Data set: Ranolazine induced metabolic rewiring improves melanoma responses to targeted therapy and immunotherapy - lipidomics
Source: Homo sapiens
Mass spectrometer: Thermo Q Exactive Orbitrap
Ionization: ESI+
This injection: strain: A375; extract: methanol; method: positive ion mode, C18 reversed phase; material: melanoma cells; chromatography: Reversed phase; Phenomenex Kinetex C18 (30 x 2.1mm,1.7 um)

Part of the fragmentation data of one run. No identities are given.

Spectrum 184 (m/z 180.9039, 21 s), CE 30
62.9827 | 173
80.9487 | 37
98.9195 | 29
98.9758 | 41
111.0654 | 17
116.9864 | 22
121.1016 | 30
123.0807 | 42
140.1047 | 76
180.9041 | 999

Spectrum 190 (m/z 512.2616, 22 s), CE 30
154.1201 | 50
199.9585 | 44
381.1310 | 999

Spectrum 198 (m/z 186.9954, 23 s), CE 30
104.9929 | 999

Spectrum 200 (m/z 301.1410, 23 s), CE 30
57.0751 | 96
136.9407 | 272
180.9043 | 999
301.1408 | 813

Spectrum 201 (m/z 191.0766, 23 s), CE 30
92.1042 | 49
149.0237 | 999
191.0770 | 332

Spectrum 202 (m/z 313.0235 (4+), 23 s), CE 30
89.0489 | 537
92.1001 | 670
92.1050 | 999
111.6779 | 540
203.0585 | 528
777.8007 | 655

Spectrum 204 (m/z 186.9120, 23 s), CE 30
104.9929 | 999

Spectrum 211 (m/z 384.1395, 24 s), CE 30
92.1041 | 161
128.9767 | 95
146.9079 | 90
189.9775 | 103
384.1393 | 999

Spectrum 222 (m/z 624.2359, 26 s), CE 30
73.9860 | 552
101.0869 | 539
204.1219 | 618
225.0430 | 858
239.0946 | 999
417.9538 | 715
555.8691 | 904

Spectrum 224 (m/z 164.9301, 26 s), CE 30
62.9827 | 260
82.9456 | 12
104.9926 | 12
164.9302 | 999

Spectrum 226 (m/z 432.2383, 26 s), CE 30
59.0613 | 43
74.0973 | 999
92.1048 | 73
104.9929 | 125
186.9959 | 79
240.7263 | 47

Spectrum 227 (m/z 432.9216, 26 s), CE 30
104.9929 | 999
186.9121 | 48
186.9955 | 605
268.9152 | 57
268.9985 | 69

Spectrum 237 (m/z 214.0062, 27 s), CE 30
104.9930 | 226
154.1203 | 212
158.0257 | 195
214.0063 | 999

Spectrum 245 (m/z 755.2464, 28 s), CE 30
92.1003 | 459
92.1061 | 370
251.8348 | 185
283.0244 | 234
396.8212 | 192
397.1058 | 999

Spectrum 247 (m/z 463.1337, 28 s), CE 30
187.8234 | 76
255.7107 | 77
381.1320 | 999
388.4240 | 76

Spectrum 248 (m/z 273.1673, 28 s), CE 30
54.7402 | 104
55.7300 | 91
61.6366 | 117
64.3682 | 90
78.2307 | 99
79.3724 | 90
178.4105 | 105
211.4519 | 103
226.2511 | 111
273.1673 | 999

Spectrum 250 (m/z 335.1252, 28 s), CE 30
61.9548 | 646
66.0776 | 837
92.1021 | 999
123.0551 | 971

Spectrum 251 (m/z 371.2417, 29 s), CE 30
69.9898 | 778
91.0580 | 818
114.0436 | 751
199.9143 | 819
285.0116 | 999
339.2153 | 927

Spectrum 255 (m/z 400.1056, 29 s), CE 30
59.0612 | 780
61.4327 | 483
68.1393 | 434
72.5283 | 470
73.6386 | 454
75.5539 | 462
85.9756 | 461
143.4857 | 617
380.6073 | 538
400.1064 | 999

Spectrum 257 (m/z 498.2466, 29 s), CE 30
54.0277 | 133
60.9248 | 138
90.9525 | 141
91.0911 | 170
104.1012 | 141
230.2003 | 179
381.1305 | 999
388.6650 | 166

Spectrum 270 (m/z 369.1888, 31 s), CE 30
54.8776 | 532
63.1216 | 561
69.6354 | 580
78.1279 | 611
92.1014 | 999
100.3366 | 676
107.4318 | 639
110.9139 | 610
126.7282 | 599
204.9620 | 680

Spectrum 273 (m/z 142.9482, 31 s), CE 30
60.0816 | 57
83.0497 | 77
102.1283 | 428
124.9377 | 999
142.9482 | 523

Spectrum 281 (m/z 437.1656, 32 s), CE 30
50.1539 | 229
52.6087 | 250
54.5643 | 234
59.0613 | 838
62.4101 | 303
64.5919 | 265
65.2414 | 253
81.4591 | 264
92.1041 | 999

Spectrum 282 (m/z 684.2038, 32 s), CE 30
61.9833 | 637
76.1324 | 723
92.1037 | 999
118.1708 | 576
122.3347 | 607
287.4106 | 689
387.7423 | 734

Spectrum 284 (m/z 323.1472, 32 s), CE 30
50.8554 | 699
51.2401 | 580
54.1361 | 771
63.7347 | 700
173.5274 | 906
190.5206 | 905
205.0667 | 999
227.2703 | 903
247.3930 | 950

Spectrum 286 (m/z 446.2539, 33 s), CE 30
53.6192 | 53
63.8401 | 52
72.6556 | 59
75.8059 | 78
88.1128 | 999
92.1026 | 105
164.7381 | 64
169.3897 | 66
404.4015 | 70

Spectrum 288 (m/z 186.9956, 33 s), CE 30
104.9929 | 999
145.0972 | 45

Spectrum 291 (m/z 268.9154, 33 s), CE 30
104.9929 | 999
186.9122 | 46
186.9955 | 64

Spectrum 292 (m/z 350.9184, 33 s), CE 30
104.9928 | 999
186.9123 | 424
186.9956 | 472
204.9230 | 117
268.9149 | 151

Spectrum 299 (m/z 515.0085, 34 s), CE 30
89.1004 | 81
104.9929 | 999
186.9955 | 983
268.9151 | 229
268.9986 | 599
510.9820 | 85

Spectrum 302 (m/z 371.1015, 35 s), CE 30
61.9996 | 710
176.0957 | 722
285.0088 | 999
355.1602 | 836

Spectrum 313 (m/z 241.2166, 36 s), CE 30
92.1037 | 439
98.9760 | 999
116.9863 | 805
121.1009 | 238
134.9976 | 273
158.0128 | 298

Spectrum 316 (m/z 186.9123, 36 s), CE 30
104.9929 | 999
145.0974 | 102

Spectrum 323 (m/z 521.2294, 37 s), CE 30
59.0614 | 999
91.0768 | 95
92.1012 | 237
100.0777 | 99
217.1049 | 117
255.1923 | 102
299.0038 | 92
380.0592 | 120

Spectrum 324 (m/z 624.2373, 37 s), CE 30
92.1054 | 701
225.0436 | 999
238.7394 | 599
239.0991 | 629
476.9864 | 654
548.7673 | 641

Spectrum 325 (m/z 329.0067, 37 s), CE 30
51.9756 | 255
92.1036 | 859
98.9847 | 699
104.9927 | 691
109.9405 | 360
186.9120 | 999

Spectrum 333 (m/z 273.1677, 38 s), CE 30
108.8860 | 137
126.9327 | 128
130.1302 | 132
154.0684 | 138
273.1673 | 999

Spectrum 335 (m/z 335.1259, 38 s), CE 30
92.1020 | 899
164.9302 | 852
190.1277 | 787
218.1076 | 999
243.9332 | 778
263.8172 | 832

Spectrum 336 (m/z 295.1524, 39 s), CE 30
92.1004 | 967
92.1055 | 999
136.8639 | 617
139.8443 | 589
295.1527 | 846

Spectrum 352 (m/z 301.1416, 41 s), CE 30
68.9238 | 497
98.1232 | 423
131.0613 | 541
179.1494 | 523
180.9037 | 528
301.1392 | 999

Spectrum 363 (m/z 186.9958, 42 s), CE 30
60.0816 | 77
98.9848 | 65
104.9929 | 999
140.9950 | 48
145.0968 | 300

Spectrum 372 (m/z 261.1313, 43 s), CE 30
51.0054 | 111
53.2039 | 101
58.6224 | 106
69.9794 | 101
73.5516 | 101
132.7524 | 113
174.4918 | 118
190.3136 | 111
224.2885 | 117
261.1312 | 999

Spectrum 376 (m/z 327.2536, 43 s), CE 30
95.0864 | 469
98.9848 | 999
155.7246 | 384

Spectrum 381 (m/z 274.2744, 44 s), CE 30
51.0399 | 157
59.6809 | 140
70.7317 | 175
71.2041 | 183
74.7195 | 177
98.2365 | 215
115.2088 | 173
130.6654 | 168
265.4672 | 195
274.2743 | 999

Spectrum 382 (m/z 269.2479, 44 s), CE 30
104.9929 | 999
186.9120 | 46
186.9954 | 54

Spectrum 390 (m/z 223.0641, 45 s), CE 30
57.0708 | 104
96.1139 | 102
144.8114 | 88
149.0235 | 999
164.9305 | 149
177.8306 | 91
223.0635 | 143

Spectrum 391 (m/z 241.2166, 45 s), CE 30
56.9425 | 108
70.0150 | 107
98.9760 | 999
109.1017 | 155
116.9863 | 554
140.0029 | 137
158.0130 | 266
196.1699 | 119
235.7754 | 118
241.2156 | 163

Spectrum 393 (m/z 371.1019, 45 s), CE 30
50.9515 | 454
51.0047 | 452
97.9691 | 711
129.0553 | 999
285.0088 | 866
307.2401 | 680

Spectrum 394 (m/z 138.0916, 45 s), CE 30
96.0815 | 15
138.0916 | 999

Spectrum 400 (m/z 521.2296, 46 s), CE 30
52.0674 | 178
56.0524 | 172
59.0613 | 999
69.8807 | 191
92.1052 | 194
169.0049 | 215

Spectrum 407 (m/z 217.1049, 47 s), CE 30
55.0553 | 52
71.0412 | 38
111.0375 | 45
111.0442 | 227
143.0488 | 47
155.0705 | 304
163.1435 | 50
173.0814 | 252
199.0938 | 49
217.1051 | 999

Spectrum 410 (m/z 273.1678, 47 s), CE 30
55.1975 | 116
60.5714 | 111
89.4795 | 171
92.1048 | 190
163.5367 | 151
207.3472 | 171
273.1667 | 999

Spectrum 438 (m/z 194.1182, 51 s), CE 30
63.0232 | 155
106.0238 | 197
135.0442 | 417
149.0605 | 188
153.1945 | 173
194.1172 | 999

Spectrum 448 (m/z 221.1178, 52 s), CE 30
118.1227 | 999
161.0962 | 962
165.0547 | 976
175.0284 | 450
179.1077 | 623
205.2630 | 522
221.1165 | 921

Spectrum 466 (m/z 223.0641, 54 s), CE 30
57.0709 | 87
92.1022 | 119
149.0235 | 999
223.0629 | 177

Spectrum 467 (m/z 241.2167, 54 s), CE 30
71.0501 | 118
97.1029 | 117
98.9760 | 999
116.9863 | 448
117.0237 | 148
134.9971 | 133
140.0025 | 144
158.0126 | 217
227.9908 | 113
241.2151 | 141

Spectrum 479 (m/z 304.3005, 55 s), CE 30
78.0763 | 262
78.9324 | 291
85.8819 | 229
91.0550 | 401
96.8562 | 249
126.8556 | 290
133.8441 | 293
157.0921 | 307
304.2994 | 999

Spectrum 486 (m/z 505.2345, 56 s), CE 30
59.0614 | 999
69.1779 | 47
92.1018 | 51
108.5545 | 47
172.4951 | 50
177.5125 | 77
216.5930 | 57
411.9005 | 55

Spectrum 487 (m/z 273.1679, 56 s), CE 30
82.0979 | 123
92.1037 | 299
154.8379 | 131
270.9042 | 139
273.1657 | 999

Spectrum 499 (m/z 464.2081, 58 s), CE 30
65.3687 | 185
91.0550 | 999
92.1040 | 246
93.2891 | 227
103.6228 | 231
104.3325 | 218
121.9538 | 247
172.7584 | 266
234.6985 | 215

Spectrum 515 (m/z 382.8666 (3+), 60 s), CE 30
134.9167 | 286
142.0154 | 263
164.9306 | 999
189.2629 | 266
198.4375 | 265
215.4907 | 254
266.8771 | 453
284.8871 | 322
570.4540 | 303
857.9343 | 255

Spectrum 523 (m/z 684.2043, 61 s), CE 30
54.0451 | 527
85.0722 | 694
92.1047 | 999
100.9665 | 808
137.9897 | 736
223.7866 | 685
278.2344 | 874
278.3342 | 755

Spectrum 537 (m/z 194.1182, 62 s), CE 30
58.0662 | 118
135.0442 | 246
143.0005 | 96
146.9223 | 111
176.1080 | 111
194.1172 | 999

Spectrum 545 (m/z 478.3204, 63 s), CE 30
76.0704 | 245
83.0221 | 277
87.8706 | 300
135.0810 | 450
209.1172 | 882
478.3224 | 999

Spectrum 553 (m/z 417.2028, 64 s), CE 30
59.0613 | 999
84.9780 | 147
126.9300 | 152
316.0033 | 188

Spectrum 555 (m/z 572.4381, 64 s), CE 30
72.9660 | 566
89.0605 | 999
296.6741 | 639
319.8586 | 589
344.2441 | 599
463.3843 | 558

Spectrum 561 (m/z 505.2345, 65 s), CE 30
59.0613 | 999
92.1003 | 81
92.1054 | 116
290.3487 | 66

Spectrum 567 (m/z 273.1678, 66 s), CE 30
61.0555 | 240
92.1044 | 285
107.9695 | 239
235.9443 | 268
247.8422 | 260
250.7560 | 268
273.1670 | 999

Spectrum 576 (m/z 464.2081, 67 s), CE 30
81.0526 | 623
91.0546 | 837
92.0996 | 811
92.1044 | 999
109.0768 | 609
223.8660 | 703
295.0211 | 698
373.2990 | 674

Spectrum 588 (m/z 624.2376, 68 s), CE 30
92.9106 | 719
225.0448 | 999
239.0953 | 850
277.1031 | 758
576.2473 | 775
599.5531 | 755

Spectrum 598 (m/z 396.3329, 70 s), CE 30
89.0604 | 999
92.1044 | 618
256.2088 | 408
293.7427 | 426

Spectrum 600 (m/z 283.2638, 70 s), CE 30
61.9495 | 660
92.1041 | 999
93.0698 | 754
106.0768 | 754
238.1772 | 744
243.8246 | 848
283.2630 | 993

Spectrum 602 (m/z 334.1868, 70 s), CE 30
50.8819 | 410
58.1243 | 404
60.0454 | 550
69.1078 | 511
69.2091 | 443
79.4372 | 470
92.1031 | 999
109.6253 | 515
122.6736 | 566
240.6212 | 729

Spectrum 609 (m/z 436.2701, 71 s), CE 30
64.0399 | 288
92.1034 | 632
135.0807 | 322
209.1169 | 999
232.9985 | 357
409.0930 | 342

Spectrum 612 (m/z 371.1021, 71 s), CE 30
59.0614 | 999
73.0475 | 773
91.0582 | 939
134.8203 | 721
142.9110 | 683
268.2637 | 968
330.1270 | 752

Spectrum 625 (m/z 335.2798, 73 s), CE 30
89.0604 | 999
92.1032 | 787
121.9985 | 779
164.9295 | 749
282.8760 | 794

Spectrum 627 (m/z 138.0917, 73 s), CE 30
138.0556 | 11
138.0689 | 8
138.0915 | 999

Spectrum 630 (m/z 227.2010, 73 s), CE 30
67.0551 | 361
77.9717 | 317
84.0815 | 999
92.1026 | 446
109.1018 | 569
123.0808 | 505
127.1231 | 605
137.1333 | 305
143.1539 | 411
144.0326 | 463

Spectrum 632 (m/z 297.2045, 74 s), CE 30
75.8789 | 870
83.0865 | 999
86.1005 | 814
97.1244 | 988

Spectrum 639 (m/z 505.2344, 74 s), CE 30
59.0614 | 999
177.8342 | 181
191.1692 | 167
271.1309 | 162

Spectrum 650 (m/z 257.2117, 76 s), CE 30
53.0662 | 889
57.0709 | 716
74.9839 | 999
92.1008 | 981
109.1025 | 845
115.9821 | 778
197.1981 | 968

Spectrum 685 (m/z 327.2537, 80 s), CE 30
52.0564 | 345
56.8923 | 319
79.0551 | 465
98.9847 | 999
216.1481 | 384

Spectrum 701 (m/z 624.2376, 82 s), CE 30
73.0483 | 518
73.0526 | 622
92.1046 | 999
136.1637 | 492
225.0426 | 894
239.0956 | 841
299.0614 | 562
371.9731 | 639
436.6805 | 627

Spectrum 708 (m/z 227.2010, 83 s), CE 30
81.0707 | 419
84.0816 | 999
95.0862 | 916
99.9058 | 406
109.1014 | 639
123.1168 | 484
127.1232 | 862
144.1799 | 436
227.2020 | 748

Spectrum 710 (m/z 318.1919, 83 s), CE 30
51.0475 | 287
80.0998 | 354
92.1033 | 999
99.0442 | 551
130.1217 | 431
136.1365 | 358
266.0056 | 383

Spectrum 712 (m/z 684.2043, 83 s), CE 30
269.1559 | 819
274.3844 | 829
288.3895 | 805
320.4901 | 798
370.1899 | 999
469.0149 | 938

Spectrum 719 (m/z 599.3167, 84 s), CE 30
58.9071 | 355
59.0612 | 999
92.1002 | 502
92.1050 | 656
100.8962 | 423
261.8569 | 416
297.3235 | 418
502.1924 | 503
518.2803 | 528

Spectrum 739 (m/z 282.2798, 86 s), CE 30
95.0861 | 143
252.2688 | 180
264.2691 | 164
282.2784 | 999

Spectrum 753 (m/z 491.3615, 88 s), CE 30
59.0613 | 567
92.1018 | 374
184.0735 | 999
259.9672 | 145
467.7782 | 234

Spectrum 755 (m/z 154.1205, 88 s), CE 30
58.0662 | 150
59.0738 | 175
111.0660 | 538
112.0752 | 237
125.0812 | 248
154.1228 | 999

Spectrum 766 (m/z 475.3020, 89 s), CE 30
59.0612 | 999
92.1002 | 279
92.1051 | 498
291.1907 | 313
335.7110 | 323
401.4720 | 313

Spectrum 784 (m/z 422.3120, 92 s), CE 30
69.0708 | 609
69.9590 | 476
92.1023 | 859
164.8326 | 521
187.0547 | 539
228.2795 | 541
285.2059 | 679
299.2212 | 999
313.2359 | 620

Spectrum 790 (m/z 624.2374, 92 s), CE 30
73.9621 | 469
80.8890 | 488
145.1372 | 677
225.0428 | 810
233.1207 | 541
239.0952 | 999
291.3314 | 599
299.0652 | 670
301.7817 | 656
423.2219 | 668

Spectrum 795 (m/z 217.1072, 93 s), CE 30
58.9762 | 75
92.1041 | 170
111.0445 | 439
114.0909 | 94
142.9958 | 76
155.0703 | 437
173.0816 | 370
217.1052 | 999

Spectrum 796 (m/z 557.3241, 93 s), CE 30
59.0614 | 999
82.0275 | 150
92.1001 | 161
92.1050 | 303
120.0733 | 150
158.8127 | 161
183.8015 | 161
298.0361 | 197
477.5597 | 185

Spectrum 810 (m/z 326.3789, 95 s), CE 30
181.1420 | 136
260.0186 | 120
321.9259 | 130
326.3775 | 999

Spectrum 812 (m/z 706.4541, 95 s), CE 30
63.0353 | 836
74.0677 | 691
85.0292 | 768
128.9375 | 791
192.0507 | 809
259.1708 | 990
410.3951 | 999
410.4466 | 859

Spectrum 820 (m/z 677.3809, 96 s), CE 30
59.0614 | 999
60.6474 | 212
72.5206 | 222
74.7102 | 228
75.3071 | 239
145.5940 | 242
213.3542 | 232
241.5305 | 233
306.8894 | 242
377.3165 | 284

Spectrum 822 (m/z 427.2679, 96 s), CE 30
59.0614 | 999
92.1021 | 457
97.0270 | 305
110.0721 | 243
169.0473 | 627
337.9994 | 281

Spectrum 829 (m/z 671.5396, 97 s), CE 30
59.0614 | 999
83.0403 | 84
92.1030 | 281
153.8794 | 82
164.0005 | 86
245.2291 | 80
332.3952 | 79
377.8999 | 91

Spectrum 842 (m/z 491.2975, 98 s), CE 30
59.0613 | 999
242.0357 | 188
269.1734 | 178
417.9800 | 187

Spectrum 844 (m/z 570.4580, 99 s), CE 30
59.0614 | 597
89.0603 | 999
92.1011 | 408
97.0465 | 378
113.9334 | 440
133.0858 | 377
248.2807 | 395
339.9254 | 476
371.0279 | 398
418.5039 | 423

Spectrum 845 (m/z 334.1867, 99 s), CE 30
57.3378 | 787
60.5631 | 900
62.5148 | 908
71.7248 | 816
75.3922 | 795
103.9350 | 810
106.9755 | 999
185.5638 | 818
202.6021 | 924
213.1681 | 941

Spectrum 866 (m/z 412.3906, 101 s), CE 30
59.0613 | 999
60.8983 | 115
70.9686 | 112
92.1020 | 287
102.8718 | 160
108.8839 | 157
171.9445 | 140
179.9268 | 155
249.8917 | 189
324.9311 | 149

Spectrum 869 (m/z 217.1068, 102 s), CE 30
51.0288 | 53
89.0603 | 88
92.1009 | 100
92.1057 | 119
111.0446 | 268
129.0546 | 96
155.0701 | 427
173.0815 | 363
217.1055 | 999

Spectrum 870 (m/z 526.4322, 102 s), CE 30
88.1127 | 504
89.0604 | 999
92.1044 | 769
146.9955 | 451
181.9177 | 454
209.1173 | 500
360.3351 | 460
507.2005 | 447

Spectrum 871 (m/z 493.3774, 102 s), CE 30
59.0613 | 356
92.1049 | 243
184.0737 | 999
197.2440 | 155
299.3572 | 161

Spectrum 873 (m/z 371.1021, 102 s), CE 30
59.0613 | 767
73.0477 | 999
91.0580 | 880
92.1023 | 922
95.0863 | 537
102.8741 | 406
129.0541 | 639
168.0992 | 423
285.0108 | 807
359.8816 | 492

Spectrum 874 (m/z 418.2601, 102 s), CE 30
59.0613 | 889
92.1036 | 476
135.0806 | 476
169.8387 | 395
191.1069 | 999
306.2877 | 433
388.1238 | 468

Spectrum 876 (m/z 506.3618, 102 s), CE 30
59.0613 | 424
88.1130 | 539
104.1079 | 554
146.8449 | 376
170.9096 | 414
177.8772 | 425
387.4385 | 382
506.3586 | 999

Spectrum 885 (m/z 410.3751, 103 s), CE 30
59.0614 | 999
71.9130 | 171
108.0020 | 197
307.0065 | 214
376.9043 | 200

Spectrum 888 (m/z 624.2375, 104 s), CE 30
59.0614 | 558
65.8874 | 451
73.9113 | 549
75.9552 | 503
189.8392 | 539
225.0426 | 666
239.0949 | 999
336.0717 | 694
529.4900 | 595

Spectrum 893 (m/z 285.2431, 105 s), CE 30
57.0344 | 242
57.0709 | 928
69.0708 | 262
71.0864 | 857
81.0706 | 313
85.1019 | 402
92.1046 | 231
95.0862 | 514
109.1018 | 490
285.2410 | 999

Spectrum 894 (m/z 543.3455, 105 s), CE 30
59.0614 | 999
92.1024 | 93
431.7194 | 61
532.9126 | 68

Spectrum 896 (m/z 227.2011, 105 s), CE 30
69.0708 | 515
81.0707 | 488
84.0815 | 843
92.1038 | 574
95.0864 | 999
109.1018 | 662
121.1015 | 606
123.0809 | 426
216.7711 | 389
218.2395 | 426

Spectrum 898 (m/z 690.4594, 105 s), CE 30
65.0298 | 679
112.1007 | 875
123.8871 | 789
243.0055 | 802
259.1696 | 999
325.8386 | 848
368.9284 | 818
370.1728 | 841
574.2785 | 991
591.7073 | 934

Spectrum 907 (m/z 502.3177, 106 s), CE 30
53.0451 | 370
59.0613 | 705
92.1016 | 999
133.1016 | 810
338.7404 | 482
349.1788 | 456
370.0238 | 543

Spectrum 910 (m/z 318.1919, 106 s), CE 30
63.9117 | 422
69.0085 | 375
73.9428 | 402
92.1039 | 999
